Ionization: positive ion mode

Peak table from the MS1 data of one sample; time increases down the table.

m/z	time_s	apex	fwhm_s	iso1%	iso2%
108.908	730	8.1e0	7	-	-
111.518	732	2.7e1	20	-	-
185.925	732	1.8e1	10	-	-
109.512	732	1.1e1	6	-	-
258.897	732	8.9e0	13	-	-
283.263	732	8.5e0	7	-	-
101.067	733	2.5e1	11	-	-
119.959	733	1.6e1	5	-	-
153.954	733	1.4e1	11	-	-
149.932	734	3.0e1	16	-	-
140.948	735	2.6e1	8	-	-
528.418	735	1.5e1	7	-	-
102.008	735	1.1e1	13	-	-
100.923	735	5.8e0	7	-	-
183.920	736	8.1e0	18	-	-
137.966	737	2.5e1	11	-	-
116.970	737	1.2e1	7	-	-
149.019	737	1.1e1	5	-	-
293.888	737	1.0e1	7	-	-
267.890	737	1.0e1	8	-	-
102.091	737	1.0e1	19	-	-
391.280	738	1.7e1	10	-	-
118.960	738	1.1e1	8	-	-
498.392	738	1.0e1	9	-	-
185.985	738	1.0e1	20	-	-
572.437	738	9.1e0	9	-	-
101.217	738	4.1e0	7	-	-
187.923	739	2.5e1	39	-	-
189.926	739	1.4e1	15	-	-
454.367	739	8.1e0	10	-	-
102.128	739	7.5e0	9	-	-
110.975	739	7.1e0	6	-	-
103.960	740	8.0e0	11	-	-
174.952	740	7.1e0	9	-	-
248.861	741	8.5e0	11	-	-
109.511	741	8.1e0	4	-	-
313.904	742	1.5e1	14	-	-
185.989	742	9.1e0	7	-	-
396.335	742	7.1e0	9	-	-
135.970	744	2.7e1	32	-	-
